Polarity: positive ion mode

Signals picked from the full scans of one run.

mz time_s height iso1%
452.413 985 1.4e2 -
515.427 985 1.3e2 -
367.308 985 9.5e1 -
595.494 985 8.7e1 -
408.364 985 7.6e1 -
511.408 985 7.1e1 -
853.568 985 6.8e1 -
336.302 985 5.4e1 -
705.701 985 4.2e1 -
638.649 985 1.5e2 -
674.644 985 1.3e2 -
465.416 985 1.2e2 -
499.401 985 1.1e2 -
422.373 985 9.2e1 -
411.365 985 8.6e1 -
680.601 985 7.9e1 -
802.621 985 7.7e1 70
446.358 985 7.5e1 -
381.320 985 6.7e1 -
691.688 985 6.3e1 -
653.672 985 6.2e1 -
412.383 985 6.2e1 -
349.298 985 4.6e1 -
793.563 986 1.7e2 51
542.445 986 1.7e2 -
437.386 986 1.2e2 -
497.475 986 1.0e2 -
555.575 986 9.9e1 -
488.409 986 9.4e1 -
677.641 986 8.8e1 -
653.558 986 8.6e1 -
716.561 986 7.7e1 -
567.461 986 6.9e1 -
313.245 986 5.8e1 -
772.621 986 5.2e1 -
353.293 986 5.2e1 -
847.653 986 4.4e1 -
601.524 986 1.5e2 -
626.565 986 1.5e2 -
491.431 986 1.5e2 -
676.670 986 1.4e2 -
439.398 986 1.1e2 -
555.460 986 1.0e2 -
675.537 986 5.8e1 -
679.696 986 5.1e1 -
413.279 986 4.2e1 -
553.547 987 1.4e2 -
541.550 987 6.9e1 -
419.337 987 6.8e1 -
431.345 987 5.6e1 -
417.322 987 5.5e1 -
458.374 987 5.3e1 -
102.096 987 4.5e1 -
589.537 987 1.7e2 -
523.498 987 1.7e2 -
466.426 987 1.5e2 -
543.453 987 1.4e2 -
497.484 987 1.1e2 -
740.644 987 8.6e1 -
765.519 987 7.3e1 -
759.596 987 7.1e1 -
747.562 987 6.9e1 -
932.645 987 5.6e1 -
671.580 988 1.2e2 -
516.447 988 1.1e2 -
758.592 988 8.8e1 -
660.506 988 6.8e1 -
407.338 988 6.4e1 -
644.488 988 6.1e1 -
791.598 988 5.9e1 -
625.643 988 5.6e1 -
754.655 988 5.2e1 -
518.471 988 1.5e2 -
449.378 988 1.5e2 -
509.478 988 1.5e2 -
584.504 988 1.4e2 -
473.379 988 1.1e2 -
663.658 988 9.4e1 -
688.670 988 9.0e1 -
474.396 988 9.0e1 -
471.364 988 7.5e1 -
837.600 988 6.9e1 -
924.268 988 5.9e1 -
575.422 988 5.4e1 -
703.681 988 5.1e1 -
413.382 988 4.8e1 -
395.341 988 3.6e1 -
749.544 989 1.7e2 -
518.466 989 1.5e2 -
379.309 989 1.5e2 -
491.423 989 1.4e2 -
525.516 989 1.2e2 -
515.433 989 1.1e2 -
462.401 989 1.1e2 -
712.633 989 9.7e1 -
643.569 989 9.7e1 -
649.640 989 9.4e1 -
680.703 989 8.8e1 -
624.539 989 8.5e1 -
652.575 989 7.9e1 -
434.379 989 6.0e1 -
766.673 989 4.8e1 -
607.586 989 1.6e2 -
441.373 989 1.5e2 -
705.527 989 1.4e2 -
584.598 989 7.0e1 -
718.693 989 6.9e1 -
926.259 989 5.7e1 83
407.345 989 5.6e1 -
920.702 989 4.9e1 -
655.570 990 1.0e2 -
425.376 990 1.0e2 -
472.386 990 6.4e1 -
438.392 990 1.6e2 -
705.518 990 1.5e2 -
721.508 990 6.7e1 -
434.373 990 6.5e1 -
528.549 990 4.7e1 -
593.571 991 1.6e2 -
449.382 991 1.4e2 -
557.467 991 1.4e2 -
517.442 991 1.3e2 -
619.595 991 1.2e2 -
511.494 991 1.2e2 -
663.481 991 7.4e1 -
688.515 991 6.8e1 -
353.295 991 5.3e1 -
925.256 991 5.2e1 -
402.299 991 5.0e1 -
559.485 991 1.4e2 -
367.311 991 9.2e1 -
405.327 991 6.7e1 -
533.362 991 5.7e1 -
486.502 991 4.9e1 -
514.527 991 4.8e1 -
661.491 992 1.5e2 -
516.454 992 1.2e2 -
459.353 992 1.0e2 -
539.431 992 6.8e1 -
717.579 992 5.7e1 -
405.316 992 5.6e1 -
759.604 992 5.1e1 -
382.337 992 4.7e1 -
500.519 992 4.4e1 -
499.510 992 4.2e1 -
642.584 992 1.5e2 -
527.532 992 7.0e1 -
706.717 992 6.6e1 -
355.304 992 6.0e1 -
432.357 992 4.1e1 -
617.480 993 1.5e2 -
584.519 993 1.5e2 -
575.525 993 1.4e2 -
676.660 993 1.4e2 -
498.399 993 1.4e2 -
678.671 993 1.2e2 -
555.454 993 9.7e1 -
704.696 993 9.7e1 -
716.696 993 7.1e1 -
420.360 993 6.0e1 -
694.707 993 5.6e1 -
431.341 993 4.6e1 -
383.334 993 4.4e1 -
391.299 993 1.6e2 -
453.346 993 1.6e2 -
650.642 993 1.6e2 55
556.458 993 1.6e2 -
465.412 993 1.4e2 -
545.467 993 1.4e2 -
625.203 993 1.1e2 -
515.427 993 1.1e2 -
616.473 993 1.0e2 -
596.511 993 9.6e1 -
626.203 993 8.9e1 158
597.616 993 8.5e1 -
380.328 993 8.3e1 -
569.590 993 8.3e1 -
615.171 993 6.5e1 -
217.109 993 5.6e1 -
559.476 994 1.4e2 -
627.539 994 1.3e2 -
624.639 994 1.2e2 -
455.402 994 1.2e2 -
652.667 994 1.2e2 -
675.645 994 7.3e1 -
615.187 994 6.9e1 -
654.216 994 6.2e1 -
730.702 994 4.9e1 -
336.301 994 4.6e1 -
641.547 994 1.1e2 -
699.598 994 1.0e2 -
448.384 994 9.4e1 -
393.323 994 9.2e1 -
660.494 994 6.8e1 -
668.205 994 6.6e1 -
533.372 994 6.5e1 -
413.283 994 4.6e1 -
479.426 995 1.5e2 -
582.499 995 1.2e2 -
655.540 995 9.3e1 -
555.568 995 8.4e1 -
697.585 995 6.4e1 -
598.628 995 5.9e1 -
689.661 995 5.9e1 -
601.517 995 1.6e2 -
540.443 995 8.5e1 -
426.397 995 7.1e1 -
471.371 995 7.0e1 -
695.586 995 6.8e1 -
639.532 995 6.5e1 -
718.724 995 6.0e1 -
352.307 995 5.7e1 -
411.360 996 7.4e1 -
369.317 996 5.3e1 -
352.313 996 4.5e1 -
705.716 996 3.6e1 -
579.566 996 1.6e2 -
571.479 996 1.6e2 -
495.462 996 1.4e2 -
345.251 996 6.8e1 -
420.367 996 5.9e1 -
749.537 996 5.5e1 -
371.290 996 4.8e1 -
657.554 997 1.4e2 -
603.558 997 1.3e2 -
473.375 997 1.2e2 -
513.419 997 1.1e2 -
610.518 997 9.1e1 -
514.435 997 7.9e1 -
730.715 997 5.0e1 -
481.435 997 1.6e2 -
642.582 997 1.5e2 -
561.510 997 1.3e2 -
450.409 997 1.3e2 -
710.631 997 8.3e1 -
711.589 997 6.3e1 -
527.545 997 4.8e1 -
450.403 998 1.3e2 -
715.619 998 8.4e1 -
711.612 998 5.8e1 -
444.357 998 5.3e1 -
716.709 998 4.9e1 -
514.538 998 4.3e1 -
705.705 998 4.3e1 -
503.422 998 1.4e2 -
688.659 998 1.2e2 -
502.430 998 1.1e2 -
486.401 998 1.1e2 -
623.624 998 9.8e1 -
446.351 998 9.5e1 -
436.387 999 1.5e2 -
640.579 999 1.5e2 -
437.383 999 1.4e2 -
501.408 999 1.2e2 -
511.495 999 1.2e2 -
596.501 999 9.9e1 -
429.250 999 9.7e1 -
661.634 999 8.0e1 -
500.423 999 7.3e1 -
542.559 999 5.7e1 -
615.517 1000 1.6e2 -
557.461 1000 1.4e2 -
654.599 1000 1.3e2 -
652.655 1000 1.3e2 -
261.152 1000 1.2e2 -
621.609 1000 1.2e2 -
599.516 1000 1.1e2 -
690.672 1000 1.1e2 -
415.305 1000 1.0e2 -
661.497 1000 7.3e1 -
794.581 1000 5.7e1 -
513.529 1000 5.5e1 -
353.297 1000 4.4e1 -
584.521 1000 1.5e2 -
467.432 1000 1.1e2 -
453.415 1000 1.1e2 -
641.560 1000 1.0e2 -
643.566 1000 1.0e2 -
397.344 1000 9.3e1 -
629.582 1000 9.2e1 -
696.627 1000 8.6e1 -
395.336 1000 6.4e1 -
571.484 1001 1.6e2 -
558.499 1001 1.5e2 -
394.329 1001 1.3e2 -
516.449 1001 1.2e2 -
658.627 1001 1.2e2 -
699.609 1001 1.1e2 -
471.370 1001 8.1e1 -
555.456 1001 8.0e1 -
368.321 1001 5.1e1 -
733.574 1001 4.6e1 -
607.590 1001 1.5e2 -
631.581 1001 1.4e2 -
461.385 1001 1.3e2 -
686.653 1001 1.0e2 -
583.496 1001 9.9e1 -
511.388 1001 5.7e1 -
577.396 1001 5.2e1 -
523.392 1001 4.1e1 -
650.653 1002 1.6e2 -
479.431 1002 1.5e2 -
357.269 1002 1.2e2 -
437.379 1002 1.2e2 -
425.382 1002 9.5e1 -
655.557 1002 9.1e1 -
421.360 1002 8.8e1 -
426.402 1002 6.4e1 -
729.598 1002 6.3e1 -
291.258 1002 5.3e1 -
533.359 1002 4.5e1 -
517.436 1002 1.4e2 -
503.431 1002 1.3e2 -
793.589 1002 5.9e1 -
760.584 1002 4.3e1 -
667.700 1002 3.7e1 -
601.516 1003 1.7e2 -
658.514 1003 1.6e2 -
493.448 1003 1.4e2 -
531.457 1003 1.4e2 -
422.374 1003 8.1e1 -
460.381 1003 7.2e1 -
556.581 1003 7.0e1 -
704.549 1003 6.3e1 -
499.503 1003 5.5e1 -
789.625 1003 5.1e1 -
509.390 1003 4.3e1 -
182.195 1003 3.8e1 -
459.360 1003 1.3e2 -
712.617 1003 1.2e2 -
595.598 1003 1.2e2 -
701.591 1003 1.1e2 -
744.592 1003 1.0e2 -
611.527 1003 9.9e1 -
367.312 1003 8.3e1 -
369.322 1003 7.3e1 -
703.685 1003 6.1e1 -
434.382 1003 6.0e1 -
705.514 1003 5.2e1 -
834.660 1003 4.2e1 -
519.465 1004 1.4e2 -
526.533 1004 1.4e2 -
657.566 1004 1.3e2 -
539.530 1004 1.3e2 -
633.601 1004 1.3e2 -
619.599 1004 1.2e2 -
587.525 1004 1.2e2 -
381.324 1004 9.7e1 -
680.692 1004 8.8e1 -
669.556 1004 7.9e1 -
616.457 1004 7.8e1 -
731.581 1004 6.4e1 -
705.691 1004 6.1e1 -
368.317 1004 5.6e1 -
444.347 1004 4.9e1 -
732.718 1004 4.8e1 -
450.405 1004 1.1e2 -
500.415 1004 1.0e2 -
702.694 1004 7.6e1 -
921.705 1004 5.1e1 -
670.589 1005 1.7e2 -
393.315 1005 1.6e2 -
443.341 1005 9.8e1 -
403.306 1005 8.2e1 -
644.496 1005 7.5e1 -
790.602 1005 6.6e1 -
389.292 1005 6.1e1 -
708.627 1005 5.5e1 -
412.390 1005 5.3e1 -
761.598 1005 4.7e1 -
920.719 1005 4.3e1 -
537.515 1005 1.7e2 -
504.448 1005 1.5e2 -
607.601 1005 1.4e2 -
453.411 1005 1.1e2 -
596.494 1005 8.5e1 -
716.561 1005 7.6e1 -
663.475 1005 7.2e1 -
457.357 1005 6.9e1 -
661.488 1005 6.8e1 -
355.302 1005 5.8e1 -
406.340 1005 4.7e1 -
597.618 1006 7.4e1 -
353.300 1006 5.0e1 -
672.630 1006 1.2e2 -
448.391 1006 8.5e1 -
489.346 1006 7.4e1 -
471.360 1006 6.6e1 -
409.360 1006 5.4e1 -
481.439 1007 1.5e2 -
451.397 1007 1.4e2 -
850.246 1007 1.3e2 -
498.501 1007 1.3e2 -
411.367 1007 8.8e1 -
603.551 1007 1.7e2 -
438.389 1007 1.4e2 -
545.477 1007 1.3e2 -
499.407 1007 1.1e2 -
408.358 1007 6.7e1 -
428.420 1007 3.6e1 -
